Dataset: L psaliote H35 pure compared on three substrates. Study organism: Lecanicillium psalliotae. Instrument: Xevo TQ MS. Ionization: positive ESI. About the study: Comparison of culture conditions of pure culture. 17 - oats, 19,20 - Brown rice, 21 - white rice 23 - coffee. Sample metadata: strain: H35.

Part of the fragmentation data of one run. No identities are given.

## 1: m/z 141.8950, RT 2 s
<pre>
mz[50.9934]=8
mz[60.9885]=11
mz[100.9583]=23
mz[102.0131]=100
mz[102.0222]=21
mz[115.0499]=21
mz[116.9645]=26
mz[117.1345]=8
mz[129.0734]=15
</pre>

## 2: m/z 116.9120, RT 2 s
<pre>
mz[58.0630]=12
mz[60.9891]=39
mz[77.0385]=17
mz[93.0333]=25
mz[102.0135]=100
</pre>

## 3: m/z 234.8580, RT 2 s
<pre>
mz[102.9814]=6
mz[107.0019]=6
mz[134.8943]=7
mz[150.9582]=19
mz[150.9718]=7
mz[152.9078]=17
mz[152.9954]=9
mz[157.0055]=5
mz[166.9587]=12
mz[176.9485]=6
mz[179.1012]=11
mz[181.0613]=6
mz[189.0782]=8
mz[192.9774]=50
mz[192.9910]=10
mz[193.0090]=7
mz[193.9273]=31
mz[194.9540]=100
mz[197.0003]=9
mz[210.9722]=7
mz[217.0627]=6
mz[218.1013]=6
</pre>

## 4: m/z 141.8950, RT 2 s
<pre>
mz[60.9865]=30
mz[81.9412]=10
mz[91.0526]=7
mz[99.9596]=6
mz[100.9554]=31
mz[101.9584]=18
mz[102.0119]=100
mz[102.9519]=5
mz[103.9537]=5
mz[120.0213]=7
mz[127.0582]=12
</pre>

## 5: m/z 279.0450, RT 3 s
<pre>
mz[149.9836]=15
mz[152.9029]=7
mz[167.0080]=7
mz[172.8657]=15
mz[173.1443]=9
mz[175.9201]=11
mz[177.9684]=13
mz[193.9282]=22
mz[197.0248]=7
mz[201.0448]=100
mz[202.0540]=24
mz[208.8852]=14
mz[213.8860]=19
mz[217.0481]=7
mz[223.0198]=10
mz[223.0342]=10
mz[239.9948]=8
mz[240.0685]=15
mz[240.0914]=10
mz[241.8768]=8
mz[242.1291]=22
mz[243.1190]=15
</pre>

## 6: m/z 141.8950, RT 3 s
<pre>
mz[60.9883]=23
mz[61.9876]=4
mz[80.9455]=4
mz[81.9471]=4
mz[100.9551]=30
mz[102.0135]=100
mz[103.0519]=9
mz[115.0565]=6
mz[117.0705]=9
mz[127.0513]=6
</pre>

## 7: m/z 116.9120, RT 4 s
<pre>
mz[65.0384]=22
mz[102.0146]=100
</pre>

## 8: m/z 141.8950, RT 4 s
<pre>
mz[60.9888]=8
mz[61.0291]=12
mz[81.9468]=4
mz[83.0504]=5
mz[85.9461]=4
mz[93.9489]=5
mz[98.9866]=5
mz[99.9606]=4
mz[100.9575]=10
mz[102.0141]=100
mz[103.0184]=4
mz[115.0493]=6
mz[123.9710]=5
mz[128.0651]=13
</pre>

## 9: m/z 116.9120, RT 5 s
<pre>
mz[92.0502]=50
mz[102.0098]=56
mz[103.0570]=100
</pre>

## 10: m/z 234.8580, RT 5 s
<pre>
mz[67.0303]=30
mz[103.9496]=19
mz[104.9769]=18
mz[148.0855]=20
mz[149.0150]=31
mz[150.9648]=52
mz[166.0123]=25
mz[166.0634]=18
mz[166.9574]=100
mz[179.1079]=63
mz[187.0122]=27
mz[192.1777]=18
mz[192.9693]=22
mz[193.0111]=85
mz[193.9310]=96
mz[194.9526]=98
mz[195.0245]=22
mz[195.9277]=21
mz[197.0039]=29
mz[197.0397]=73
mz[200.0839]=46
mz[216.0762]=17
</pre>

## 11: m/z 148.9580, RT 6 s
<pre>
mz[51.9260]=16
mz[61.9678]=15
mz[78.9932]=8
mz[79.0015]=7
mz[86.0194]=23
mz[88.9825]=42
mz[89.0820]=8
mz[91.0014]=13
mz[92.0839]=12
mz[111.0470]=15
mz[118.0817]=7
mz[121.0300]=13
mz[122.1624]=9
mz[130.0083]=100
mz[131.0059]=13
</pre>

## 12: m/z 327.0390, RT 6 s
<pre>
mz[80.9772]=11
mz[98.9846]=100
mz[172.8653]=12
mz[187.0264]=6
mz[199.0442]=7
mz[202.8736]=15
mz[203.8769]=24
mz[209.1104]=7
mz[218.8720]=11
mz[224.0107]=22
mz[244.8790]=13
mz[246.8639]=21
mz[247.8622]=11
mz[268.8714]=20
mz[268.9843]=12
mz[269.0385]=31
mz[271.1555]=17
mz[280.9839]=9
mz[290.0180]=9
mz[309.1398]=9
mz[311.0992]=16
mz[312.1670]=16
</pre>

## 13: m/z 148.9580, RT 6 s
<pre>
mz[60.9897]=13
mz[61.0356]=6
mz[78.9964]=23
mz[86.0133]=6
mz[86.0231]=10
mz[88.9804]=23
mz[89.9823]=5
mz[90.9857]=6
mz[102.0141]=9
mz[105.0305]=17
mz[105.0383]=6
mz[115.0054]=17
mz[121.0227]=3
mz[121.0316]=13
mz[121.9741]=3
mz[124.0339]=8
mz[130.0065]=100
mz[131.0189]=7
</pre>

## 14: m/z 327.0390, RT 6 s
<pre>
mz[98.9858]=100
mz[162.8712]=11
mz[164.8928]=18
mz[166.0940]=8
mz[172.8636]=22
mz[199.0108]=18
mz[202.8527]=14
mz[202.8727]=15
mz[233.0344]=12
mz[239.0349]=12
mz[241.0314]=11
mz[246.8626]=32
mz[255.8690]=8
mz[269.0424]=24
mz[269.1404]=10
mz[270.0396]=11
mz[271.1512]=8
mz[274.9646]=11
mz[287.1740]=11
mz[288.0510]=9
mz[291.1250]=8
mz[312.1678]=9
</pre>

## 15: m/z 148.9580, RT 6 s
<pre>
mz[60.9869]=9
mz[65.0402]=4
mz[78.9984]=26
mz[86.0194]=8
mz[88.9826]=32
mz[95.0124]=4
mz[102.0125]=21
mz[105.0350]=8
mz[106.0336]=6
mz[106.9894]=7
mz[108.0518]=6
mz[109.0682]=6
mz[119.0398]=6
mz[121.0288]=20
mz[121.0686]=7
mz[122.0625]=6
mz[130.0088]=100
mz[131.0093]=7
mz[133.0133]=13
mz[133.0352]=5
mz[134.9982]=5
mz[135.0725]=5
</pre>

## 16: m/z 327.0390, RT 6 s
<pre>
mz[98.9844]=100
mz[153.0682]=6
mz[154.8955]=8
mz[172.8609]=19
mz[202.8713]=16
mz[202.8831]=8
mz[233.0401]=7
mz[240.0642]=9
mz[246.8625]=14
mz[246.8768]=11
mz[268.9532]=14
mz[269.0415]=15
mz[269.1276]=7
mz[271.1460]=30
mz[280.9873]=16
mz[287.0462]=6
mz[291.0492]=6
mz[291.1135]=9
mz[311.0966]=6
mz[312.1236]=6
mz[312.1758]=18
mz[313.1540]=8
</pre>

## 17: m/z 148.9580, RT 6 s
<pre>
mz[65.0440]=3
mz[67.0538]=5
mz[70.9591]=4
mz[78.9978]=10
mz[81.0645]=6
mz[86.0200]=23
mz[88.9829]=11
mz[90.9842]=3
mz[93.0342]=4
mz[94.0610]=3
mz[102.0098]=3
mz[108.0860]=2
mz[119.0431]=3
mz[121.0273]=8
mz[121.0365]=2
mz[130.0087]=100
mz[130.0946]=8
mz[131.0065]=2
mz[133.0255]=4
mz[133.0393]=6
</pre>

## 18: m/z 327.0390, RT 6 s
<pre>
mz[96.0535]=5
mz[98.9849]=100
mz[127.9852]=7
mz[168.9904]=6
mz[172.8643]=12
mz[174.9957]=7
mz[202.8662]=7
mz[202.8795]=12
mz[215.0230]=15
mz[241.0613]=5
mz[243.1136]=6
mz[245.1922]=6
mz[246.8635]=36
mz[252.8793]=5
mz[269.0471]=18
mz[280.9810]=12
mz[289.1557]=5
mz[310.0677]=9
mz[310.1363]=14
mz[312.1748]=10
mz[312.2096]=6
mz[313.1709]=8
</pre>

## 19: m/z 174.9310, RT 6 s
<pre>
mz[49.9867]=3
mz[62.9243]=3
mz[72.9893]=5
mz[75.9989]=2
mz[78.9971]=9
mz[86.0187]=3
mz[88.9780]=8
mz[96.9612]=3
mz[98.0028]=3
mz[104.9966]=2
mz[106.9920]=48
mz[116.0627]=2
mz[116.9764]=100
mz[117.9816]=2
mz[119.0895]=3
mz[130.0051]=4
mz[137.9392]=4
mz[137.9882]=3
mz[158.0019]=52
mz[158.8402]=3
mz[159.0800]=3
</pre>

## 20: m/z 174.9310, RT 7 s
<pre>
mz[60.9893]=4
mz[72.9870]=7
mz[78.9955]=8
mz[88.9812]=5
mz[96.9611]=4
mz[106.9891]=13
mz[106.9979]=17
mz[116.9772]=100
mz[117.0765]=2
mz[117.9744]=5
mz[119.0810]=2
mz[130.0049]=2
mz[149.0625]=4
mz[149.0953]=2
mz[151.0742]=3
mz[158.0034]=35
mz[159.1070]=3
mz[160.0694]=2
</pre>

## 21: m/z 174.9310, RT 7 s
<pre>
mz[63.0010]=4
mz[63.0088]=5
mz[68.0472]=5
mz[72.9875]=11
mz[78.9983]=7
mz[81.8922]=2
mz[88.9805]=7
mz[96.9610]=4
mz[106.9922]=41
mz[107.0662]=4
mz[108.9989]=5
mz[109.0333]=2
mz[115.9945]=4
mz[116.9775]=100
mz[128.9513]=5
mz[130.0116]=2
mz[142.0811]=2
mz[149.0589]=4
mz[158.0029]=45
mz[159.0100]=9
mz[159.0434]=3
</pre>

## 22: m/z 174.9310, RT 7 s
<pre>
mz[63.0043]=8
mz[72.9882]=23
mz[78.9990]=6
mz[88.9773]=3
mz[93.9769]=3
mz[96.9371]=3
mz[96.9652]=4
mz[106.9909]=63
mz[115.0379]=9
mz[116.9772]=100
mz[117.1262]=4
mz[117.9814]=3
mz[125.0010]=3
mz[135.0460]=4
mz[137.9900]=5
mz[147.0767]=5
mz[158.0022]=32
mz[158.0831]=5
mz[158.1105]=8
mz[159.0008]=13
mz[159.1239]=5
mz[171.0273]=6
</pre>

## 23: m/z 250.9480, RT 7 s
<pre>
mz[49.9704]=27
mz[56.0205]=46
mz[72.0558]=17
mz[72.0743]=18
mz[119.0902]=18
mz[124.0650]=17
mz[146.0830]=24
mz[148.9147]=22
mz[149.0184]=21
mz[186.9953]=17
mz[191.0038]=17
mz[192.9761]=19
mz[192.9905]=22
mz[193.0079]=100
mz[193.0688]=20
mz[193.9089]=23
mz[193.9901]=19
mz[204.9573]=37
mz[207.0352]=22
mz[222.9624]=27
mz[224.0457]=17
mz[241.0913]=18
</pre>

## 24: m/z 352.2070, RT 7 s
<pre>
mz[99.0845]=64
mz[170.0818]=27
mz[170.8368]=25
mz[209.0151]=23
mz[218.8981]=25
mz[220.8728]=26
mz[224.9272]=22
mz[225.0525]=20
mz[227.0711]=23
mz[234.8905]=22
mz[241.0353]=22
mz[264.9403]=79
mz[268.1054]=26
mz[269.0996]=37
mz[271.1479]=76
mz[282.1558]=100
mz[291.0867]=24
mz[297.1714]=26
mz[310.9407]=75
mz[315.0840]=34
mz[319.1488]=46
mz[337.1178]=42
</pre>

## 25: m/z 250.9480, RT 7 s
<pre>
mz[119.9738]=8
mz[147.9129]=9
mz[148.9086]=9
mz[149.0169]=12
mz[155.9441]=9
mz[165.9136]=9
mz[167.9691]=10
mz[179.1414]=10
mz[182.9179]=8
mz[191.9491]=9
mz[193.0079]=100
mz[193.9070]=11
mz[194.9496]=19
mz[194.9910]=31
mz[204.9445]=31
mz[209.0258]=19
mz[211.0139]=9
mz[211.0528]=20
mz[211.1288]=20
mz[219.1089]=20
mz[235.0625]=20
mz[236.1568]=8
</pre>

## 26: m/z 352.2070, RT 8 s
<pre>
mz[195.0424]=29
mz[209.8698]=33
mz[210.9203]=24
mz[239.8733]=24
mz[239.9015]=38
mz[245.9975]=26
mz[252.1231]=17
mz[252.9066]=21
mz[264.9394]=43
mz[267.0370]=22
mz[269.0773]=24
mz[269.1371]=27
mz[282.1612]=17
mz[289.1597]=34
mz[307.0848]=20
mz[310.9331]=77
mz[310.9508]=44
mz[311.0381]=19
mz[312.1647]=36
mz[319.1486]=100
mz[320.1506]=26
mz[320.2420]=21
</pre>

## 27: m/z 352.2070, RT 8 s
<pre>
mz[92.9863]=20
mz[93.0629]=26
mz[97.9697]=29
mz[137.9719]=18
mz[142.9428]=17
mz[164.8704]=20
mz[195.1158]=17
mz[239.0696]=33
mz[264.9364]=26
mz[268.0936]=49
mz[271.1353]=52
mz[273.0892]=17
mz[282.1561]=99
mz[292.8823]=37
mz[293.8872]=27
mz[310.9433]=100
mz[312.1737]=21
mz[313.1061]=29
mz[319.1448]=42
mz[322.2278]=31
mz[326.0523]=20
mz[335.0895]=24
</pre>

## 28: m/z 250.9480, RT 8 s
<pre>
mz[96.9764]=11
mz[98.9822]=14
mz[112.0512]=27
mz[119.0726]=23
mz[149.0143]=16
mz[167.9760]=29
mz[169.8741]=12
mz[186.0280]=13
mz[187.0544]=24
mz[192.9828]=35
mz[193.0070]=100
mz[193.9030]=16
mz[193.9796]=16
mz[194.9657]=14
mz[204.9575]=15
mz[205.0892]=12
mz[206.9936]=15
mz[210.9907]=11
mz[211.9838]=13
mz[213.0188]=19
mz[217.0513]=13
mz[232.0717]=11
</pre>

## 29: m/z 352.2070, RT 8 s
<pre>
mz[145.0013]=23
mz[159.0266]=22
mz[196.8799]=15
mz[212.0746]=15
mz[226.8893]=18
mz[245.0793]=30
mz[247.9765]=14
mz[254.8692]=20
mz[264.9355]=41
mz[265.9401]=18
mz[267.1005]=15
mz[268.1008]=17
mz[268.8853]=23
mz[269.0914]=20
mz[271.1580]=25
mz[282.1617]=100
mz[282.9656]=24
mz[283.1705]=19
mz[287.0502]=38
mz[310.9447]=25
mz[319.1483]=26
mz[337.1653]=15
</pre>

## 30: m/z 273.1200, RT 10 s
<pre>
mz[54.9418]=25
mz[113.9669]=35
mz[131.0208]=38
mz[134.9188]=25
mz[149.9677]=31
mz[185.0153]=52
mz[185.1262]=34
mz[186.9284]=24
mz[188.9032]=100
mz[188.9118]=27
mz[193.0116]=79
mz[193.9047]=25
mz[199.0479]=42
mz[203.0988]=23
mz[206.9118]=93
mz[211.0343]=30
mz[216.9059]=53
mz[216.9967]=23
mz[234.9122]=69
mz[256.1093]=52
mz[256.1475]=29
mz[257.1001]=43
</pre>

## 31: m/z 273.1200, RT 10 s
<pre>
mz[95.0876]=25
mz[146.9868]=41
mz[149.9752]=24
mz[153.0044]=33
mz[171.0707]=29
mz[172.8648]=22
mz[188.9078]=100
mz[190.9466]=20
mz[192.9491]=19
mz[193.0047]=33
mz[193.9670]=36
mz[199.0718]=20
mz[206.9198]=96
mz[213.0299]=29
mz[228.1267]=44
mz[229.0586]=23
mz[234.9125]=93
mz[234.9927]=34
mz[235.1742]=54
mz[239.0845]=54
mz[255.1770]=87
mz[257.1014]=25
</pre>

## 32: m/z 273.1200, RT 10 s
<pre>
mz[88.9778]=18
mz[144.9197]=19
mz[149.9767]=41
mz[170.1236]=20
mz[186.9113]=20
mz[186.9637]=28
mz[188.8949]=48
mz[188.9081]=94
mz[189.0215]=24
mz[193.0071]=36
mz[206.9154]=100
mz[215.0555]=24
mz[215.9409]=19
mz[226.9856]=61
mz[233.0352]=17
mz[234.0418]=29
mz[234.9026]=19
mz[234.9167]=51
mz[235.1639]=91
mz[255.1820]=71
mz[256.1817]=25
mz[259.1573]=28
</pre>

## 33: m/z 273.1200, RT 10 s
<pre>
mz[131.9732]=28
mz[141.0516]=25
mz[143.0318]=29
mz[144.9147]=18
mz[147.9691]=22
mz[149.9757]=13
mz[186.9120]=21
mz[188.9075]=87
mz[188.9233]=15
mz[206.1087]=14
mz[206.9219]=96
mz[209.0858]=16
mz[215.0482]=14
mz[215.0986]=15
mz[216.9038]=24
mz[234.0417]=17
mz[234.9113]=42
mz[234.9953]=18
mz[235.1705]=100
mz[255.1739]=35
mz[256.1505]=46
mz[257.2333]=18
</pre>

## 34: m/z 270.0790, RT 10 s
<pre>
mz[133.1461]=36
mz[178.9820]=33
mz[183.0313]=48
mz[190.0766]=29
mz[209.0083]=29
mz[209.9997]=33
mz[211.0094]=39
mz[212.9775]=40
mz[215.0484]=29
mz[222.9737]=36
mz[225.1198]=38
mz[229.0644]=40
mz[247.8173]=29
mz[253.0308]=100
mz[255.1742]=34
mz[255.1927]=38
</pre>

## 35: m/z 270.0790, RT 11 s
<pre>
mz[97.9740]=68
mz[128.9626]=27
mz[168.9528]=27
mz[173.0431]=51
mz[181.0340]=36
mz[184.0186]=32
mz[185.0411]=33
mz[204.9516]=100
mz[207.9845]=46
mz[212.0468]=43
mz[222.9671]=30
mz[225.0173]=33
mz[229.0446]=30
mz[229.1082]=59
mz[230.9984]=62
mz[232.9306]=28
mz[233.0110]=29
mz[247.1093]=30
mz[251.2368]=32
mz[255.0880]=64
mz[255.1220]=30
mz[255.1772]=53
</pre>

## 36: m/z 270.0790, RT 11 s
<pre>
mz[107.0016]=48
mz[137.0591]=39
mz[143.9154]=39
mz[156.0975]=40
mz[161.9184]=64
mz[178.9634]=75
mz[183.0304]=48
mz[184.9916]=55
mz[187.0828]=49
mz[189.1573]=42
mz[191.0646]=43
mz[200.9900]=54
mz[204.9495]=49
mz[213.0674]=65
mz[214.9286]=57
mz[222.9575]=45
mz[224.0582]=51
mz[232.0443]=55
mz[233.0123]=51
mz[255.1762]=69
mz[256.1058]=100
mz[256.1486]=64
</pre>

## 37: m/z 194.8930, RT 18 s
<pre>
mz[72.9866]=16
mz[78.9976]=12
mz[106.9931]=51
mz[113.9677]=24
mz[114.9482]=11
mz[116.9775]=100
mz[126.9286]=11
mz[135.0414]=17
mz[153.0093]=8
mz[155.0312]=8
mz[155.9749]=11
mz[158.0039]=76
mz[166.1198]=7
mz[179.0788]=8
mz[179.1426]=26
mz[181.0301]=10
mz[191.0445]=11
</pre>

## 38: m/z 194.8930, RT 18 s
<pre>
mz[67.0548]=5
mz[72.9837]=5
mz[85.9473]=5
mz[91.0525]=4
mz[95.9774]=8
mz[105.0663]=4
mz[106.9918]=66
mz[107.0474]=3
mz[113.0158]=3
mz[113.9661]=8
mz[114.9495]=4
mz[116.9540]=4
mz[116.9769]=100
mz[132.9585]=5
mz[134.9903]=3
mz[135.0399]=11
mz[155.0873]=11
mz[155.9729]=7
mz[156.9874]=4
mz[158.0029]=79
mz[179.0679]=5
mz[180.0479]=4
</pre>

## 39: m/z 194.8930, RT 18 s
<pre>
mz[58.0655]=9
mz[72.9862]=12
mz[74.9432]=4
mz[78.9973]=7
mz[86.9816]=5
mz[93.9856]=5
mz[106.9911]=40
mz[107.0553]=7
mz[112.9857]=5
mz[113.9629]=5
mz[113.9829]=4
mz[114.9505]=11
mz[114.9664]=5
mz[116.9763]=100
mz[135.0451]=9
mz[141.0839]=5
mz[154.0841]=8
mz[154.1834]=5
mz[155.0243]=4
mz[157.0430]=7
mz[158.0026]=58
mz[179.1000]=11
</pre>

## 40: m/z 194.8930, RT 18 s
<pre>
mz[60.9877]=9
mz[67.9388]=7
mz[72.9875]=7
mz[78.9990]=16
mz[106.9922]=79
mz[113.9620]=7
mz[114.9450]=8
mz[116.9707]=90
mz[116.9788]=100
mz[117.0746]=9
mz[131.0862]=6
mz[132.9561]=7
mz[135.0453]=25
mz[136.0224]=6
mz[138.0492]=12
mz[141.0062]=6
mz[153.0074]=7
mz[155.0227]=6
mz[155.9745]=10
mz[157.0051]=9
mz[158.0050]=84
mz[167.1150]=8
</pre>

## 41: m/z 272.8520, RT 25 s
<pre>
mz[140.9983]=19
mz[145.1037]=30
mz[149.9811]=19
mz[157.0552]=23
mz[172.9330]=20
mz[187.1033]=33
mz[188.9006]=66
mz[188.9111]=89
mz[193.0046]=24
mz[193.9684]=25
mz[206.9185]=100
mz[213.1027]=19
mz[215.0774]=29
mz[224.9205]=50
mz[231.9778]=22
mz[233.9156]=35
mz[234.0285]=22
mz[234.9112]=95
mz[235.0150]=32
mz[235.1605]=30
mz[255.1709]=27
mz[256.1446]=40
</pre>

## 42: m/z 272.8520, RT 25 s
<pre>
mz[101.0165]=18
mz[144.9147]=21
mz[146.9990]=8
mz[149.9785]=17
mz[173.8726]=13
mz[173.9619]=13
mz[177.1229]=11
mz[188.9062]=100
mz[190.0205]=31
mz[190.9404]=18
mz[193.9090]=11
mz[193.9578]=30
mz[193.9725]=26
mz[194.0061]=8
mz[206.9152]=66
mz[208.9872]=12
mz[213.0318]=10
mz[232.9602]=11
mz[234.9140]=61
mz[255.2114]=14
mz[257.0961]=10
mz[258.0861]=9
</pre>

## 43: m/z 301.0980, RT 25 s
<pre>
mz[74.9114]=40
mz[78.9478]=23
mz[83.1089]=20
mz[95.1339]=30
mz[101.9112]=32
mz[141.1040]=21
mz[157.1350]=25
mz[172.8674]=61
mz[173.0702]=25
mz[177.9705]=23
mz[186.9025]=37
mz[216.9838]=20
mz[217.9975]=38
mz[242.1260]=24
mz[243.1057]=23
mz[243.1212]=100
mz[245.0814]=22
mz[257.0078]=22
mz[268.0045]=28
mz[282.0373]=37
mz[283.0402]=22
mz[284.1453]=19
</pre>

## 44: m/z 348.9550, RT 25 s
<pre>
mz[98.9862]=15
mz[139.0172]=25
mz[178.9720]=27
mz[215.0596]=30
mz[217.0355]=21
mz[217.0832]=18
mz[219.8608]=15
mz[225.0511]=11
mz[233.8748]=15
mz[245.9806]=17
mz[263.9352]=11
mz[267.1138]=26
mz[269.0994]=25
mz[272.9803]=100
mz[274.9748]=29
mz[282.1620]=26
mz[308.2254]=12
mz[309.1979]=58
mz[309.2133]=57
mz[310.2119]=13
mz[312.2108]=13
mz[315.0181]=13
</pre>

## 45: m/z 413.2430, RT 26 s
<pre>
mz[90.9760]=19
mz[96.0804]=22
mz[150.1564]=33
mz[170.0011]=20
mz[189.0176]=17
mz[196.9652]=22
mz[246.0665]=22
mz[284.9261]=22
mz[288.8719]=35
mz[291.8886]=43
mz[301.1340]=87
mz[301.1526]=100
mz[301.1671]=33
mz[302.1450]=19
mz[324.8145]=22
mz[326.9685]=19
mz[356.2326]=30
mz[367.1671]=25
mz[367.2642]=22
mz[375.1775]=27
mz[396.1289]=28
mz[399.0244]=62
</pre>

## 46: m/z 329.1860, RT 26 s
<pre>
mz[98.9837]=27
mz[135.0103]=9
mz[155.9714]=10
mz[164.8818]=7
mz[172.8636]=24
mz[173.0445]=8
mz[206.9900]=7
mz[211.2510]=8
mz[222.8997]=8
mz[227.0903]=7
mz[229.1070]=13
mz[246.8638]=16
mz[248.8644]=14
mz[253.0038]=9
mz[254.8759]=11
mz[254.9491]=9
mz[270.0357]=32
mz[272.8837]=12
mz[287.1235]=9
mz[289.1852]=22
mz[312.1667]=9
mz[329.1908]=100
</pre>

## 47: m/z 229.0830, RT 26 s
<pre>
mz[72.9366]=35
mz[105.0738]=40
mz[124.9603]=43
mz[145.9271]=62
mz[161.0121]=38
mz[165.0161]=40
mz[168.9490]=100
mz[169.0440]=57
mz[171.1479]=76
mz[175.0764]=38
mz[184.1069]=65
mz[185.1279]=65
mz[189.0376]=39
mz[189.9426]=65
mz[190.0677]=46
mz[191.0007]=43
mz[191.2236]=89
mz[192.9749]=65
mz[194.0105]=40
mz[211.0806]=54
mz[212.0599]=51
mz[224.7683]=65
</pre>

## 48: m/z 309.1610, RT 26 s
<pre>
mz[83.0817]=28
mz[90.9774]=40
mz[112.1184]=25
mz[156.9570]=19
mz[164.8686]=25
mz[175.0388]=100
mz[190.9683]=31
mz[193.0575]=57
mz[220.9162]=24
mz[224.0249]=19
mz[227.0407]=39
mz[229.0135]=37
mz[230.1087]=18
mz[253.1300]=21
mz[269.0438]=46
mz[271.1314]=27
mz[271.2644]=19
mz[290.9825]=20
mz[290.9961]=27
mz[292.8885]=49
mz[293.1531]=19
mz[295.1763]=25
</pre>

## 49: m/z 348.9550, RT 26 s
<pre>
mz[100.9928]=16
mz[140.0208]=23
mz[189.9250]=21
mz[189.9787]=14
mz[217.0805]=14
mz[237.0122]=16
mz[246.9991]=26
mz[259.1501]=19
mz[261.0232]=19
mz[263.9302]=17
mz[265.8625]=33
mz[268.1070]=20
mz[269.0337]=15
mz[272.9801]=100
mz[274.9724]=22
mz[274.9916]=44
mz[282.0783]=17
mz[303.1538]=16
mz[309.2040]=24
mz[310.2164]=59
mz[310.9468]=27
mz[311.9394]=16
</pre>

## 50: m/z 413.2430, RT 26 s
<pre>
mz[90.9786]=49
mz[163.1098]=43
mz[189.0129]=45
mz[212.0660]=36
mz[214.9930]=42
mz[267.0954]=49
mz[280.0334]=72
mz[288.9579]=38
mz[301.1306]=45
mz[301.1473]=79
mz[324.8248]=62
mz[334.8350]=100
mz[339.9373]=41
mz[348.9490]=70
mz[353.9165]=42
mz[356.8157]=65
mz[361.0255]=82
mz[368.9954]=39
mz[373.0887]=42
mz[377.2040]=35
mz[395.0357]=38
mz[395.0554]=39
</pre>

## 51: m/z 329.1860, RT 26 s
<pre>
mz[98.9837]=91
mz[158.8654]=17
mz[163.8803]=19
mz[164.8761]=28
mz[172.8630]=41
mz[182.8863]=16
mz[186.8585]=28
mz[201.0674]=35
mz[202.8748]=33
mz[241.0676]=32
mz[246.8433]=19
mz[246.8679]=62
mz[253.9981]=22
mz[254.8704]=55
mz[255.8662]=24
mz[263.9746]=39
mz[271.1057]=21
mz[289.1676]=27
mz[290.1688]=25
mz[312.1799]=25
mz[313.2101]=22
mz[329.1856]=100
</pre>

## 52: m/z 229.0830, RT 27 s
<pre>
mz[97.9658]=68
mz[105.0346]=37
mz[128.9166]=42
mz[137.0856]=31
mz[140.9508]=64
mz[141.9587]=56
mz[142.9789]=27
mz[145.9792]=49
mz[168.9470]=46
mz[169.0369]=65
mz[184.0331]=30
mz[187.0114]=85
mz[189.0178]=79
mz[189.1629]=35
mz[190.1286]=50
mz[190.9297]=32
mz[191.0035]=27
mz[192.9835]=31
mz[193.0022]=48
mz[194.9506]=41
mz[205.1271]=37
mz[211.0625]=100
</pre>

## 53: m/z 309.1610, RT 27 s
<pre>
mz[87.9806]=34
mz[164.8756]=61
mz[165.0503]=41
mz[188.8953]=34
mz[193.0079]=29
mz[210.9814]=39
mz[225.0571]=32
mz[227.0677]=40
mz[229.1010]=84
mz[231.1069]=100
mz[238.8870]=38
mz[249.0788]=30
mz[253.0143]=37
mz[255.8730]=34
mz[264.0914]=29
mz[268.0999]=57
mz[269.0376]=44
mz[270.1306]=43
mz[271.1284]=41
mz[271.2970]=30
mz[273.0965]=68
mz[291.0416]=37
</pre>

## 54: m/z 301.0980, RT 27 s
<pre>
mz[128.8717]=52
mz[169.0307]=25
mz[170.9931]=29
mz[172.8645]=37
mz[172.8808]=23
mz[174.0025]=36
mz[177.9732]=100
mz[187.9905]=38
mz[200.9430]=27
mz[217.8629]=30
mz[217.9865]=85
mz[224.9607]=23
mz[241.1013]=29
mz[243.0983]=24
mz[243.1140]=64
mz[247.0541]=27
mz[258.8871]=31
mz[261.1754]=27
mz[268.9721]=32
mz[268.9869]=31
mz[282.0471]=81
mz[285.1422]=43
</pre>

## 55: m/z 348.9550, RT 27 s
<pre>
mz[139.0181]=52
mz[161.1340]=76
mz[210.9663]=26
mz[212.0885]=45
mz[230.8580]=28
mz[250.9469]=43
mz[261.1076]=33
mz[264.9459]=59
mz[265.8798]=28
mz[266.9455]=33
mz[270.8721]=28
mz[272.9809]=69
mz[274.9792]=78
mz[282.9475]=51
mz[284.0419]=29
mz[291.1147]=32
mz[295.9002]=27
mz[305.1127]=35
mz[307.1346]=28
mz[309.1089]=76
mz[309.1535]=34
mz[310.9454]=100
</pre>

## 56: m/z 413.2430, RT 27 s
<pre>
mz[161.1377]=28
mz[189.0140]=55
mz[227.0782]=30
mz[244.8693]=68
mz[280.8797]=42
mz[288.8602]=100
mz[297.8544]=29
mz[298.1305]=34
mz[301.1395]=92
mz[334.1341]=49
mz[334.8256]=27
mz[345.2261]=32
mz[346.0295]=30
mz[355.2243]=31
mz[355.2491]=89
mz[355.8386]=35
mz[361.0645]=35
mz[373.0872]=53
mz[375.0038]=43
mz[395.1594]=51
mz[396.2798]=36
mz[397.1272]=37
</pre>

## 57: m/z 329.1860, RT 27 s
<pre>
mz[98.9856]=85
mz[153.0356]=13
mz[159.0182]=13
mz[164.8769]=12
mz[172.8601]=39
mz[186.8612]=16
mz[202.8724]=27
mz[210.8784]=13
mz[218.8649]=23
mz[226.0323]=18
mz[226.0938]=14
mz[244.9954]=23
mz[246.8612]=56
mz[252.8775]=17
mz[254.8688]=100
mz[269.1324]=18
mz[271.1526]=35
mz[291.1696]=13
mz[295.8948]=19
mz[312.1750]=27
mz[313.1192]=13
mz[329.1825]=13
</pre>

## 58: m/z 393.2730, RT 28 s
<pre>
mz[160.9924]=51
mz[192.9995]=46
mz[207.1011]=22
mz[221.2253]=35
mz[262.9393]=24
mz[264.9493]=22
mz[264.9901]=24
mz[273.0566]=29
mz[282.9451]=36
mz[290.8687]=23
mz[292.9603]=42
mz[293.0674]=65
mz[305.1283]=23
mz[309.9430]=24
mz[311.1677]=30
mz[329.0383]=26
mz[331.0988]=28
mz[338.9287]=100
mz[339.9224]=25
mz[359.8855]=26
mz[377.1514]=28
mz[378.9567]=40
</pre>

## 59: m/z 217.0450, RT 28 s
<pre>
mz[96.9597]=63
mz[112.9873]=38
mz[117.0644]=38
mz[128.0683]=33
mz[133.9261]=46
mz[135.1115]=75
mz[141.0150]=43
mz[142.9122]=36
mz[146.9692]=59
mz[155.0260]=32
mz[155.0720]=38
mz[157.0039]=45
mz[163.0791]=39
mz[172.0831]=55
mz[175.0083]=42
mz[175.9635]=48
mz[177.9928]=77
mz[178.0892]=37
mz[183.0166]=32
mz[200.1108]=59
mz[201.0354]=100
mz[202.1614]=89
</pre>

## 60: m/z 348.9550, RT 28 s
<pre>
mz[211.0063]=27
mz[235.8614]=46
mz[237.0526]=23
mz[262.8764]=25
mz[262.9332]=27
mz[264.9370]=70
mz[269.0393]=23
mz[269.1010]=23
mz[272.0661]=51
mz[274.9775]=26
mz[282.1609]=46
mz[283.9589]=26
mz[287.1348]=38
mz[290.9597]=25
mz[294.0148]=24
mz[298.8562]=23
mz[305.1039]=24
mz[309.1262]=54
mz[310.9453]=100
mz[313.2270]=26
mz[315.1131]=27
mz[330.8268]=85
</pre>

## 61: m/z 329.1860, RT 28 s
<pre>
mz[98.9829]=63
mz[164.8765]=15
mz[172.8602]=21
mz[177.0663]=15
mz[186.8626]=10
mz[188.8584]=9
mz[202.8710]=29
mz[210.8800]=19
mz[239.0630]=11
mz[245.8773]=12
mz[246.8611]=50
mz[254.8677]=100
mz[255.8675]=17
mz[269.0447]=18
mz[269.0768]=9
mz[269.1407]=32
mz[271.1396]=17
mz[286.9902]=14
mz[289.1602]=19
mz[291.1305]=9
mz[292.9711]=15
mz[312.1703]=12
</pre>

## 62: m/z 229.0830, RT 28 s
<pre>
mz[88.9857]=23
mz[109.9446]=32
mz[123.1150]=28
mz[135.0505]=35
mz[143.0292]=37
mz[147.0446]=22
mz[148.9129]=43
mz[158.9599]=64
mz[158.9722]=41
mz[161.0542]=28
mz[168.9500]=96
mz[168.9601]=40
mz[170.1003]=31
mz[170.9842]=23
mz[171.0616]=24
mz[171.1291]=30
mz[179.9209]=100
mz[184.0228]=87
mz[190.9927]=67
mz[193.0044]=42
mz[197.0334]=23
mz[211.0556]=42
</pre>

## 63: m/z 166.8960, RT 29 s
<pre>
mz[78.9644]=25
mz[79.0004]=16
mz[81.0882]=20
mz[88.9825]=17
mz[91.0549]=28
mz[95.0955]=17
mz[96.9618]=100
mz[113.9698]=17
mz[125.9748]=22
mz[128.9512]=72
mz[130.0070]=73
mz[148.0176]=20
mz[149.0001]=16
</pre>
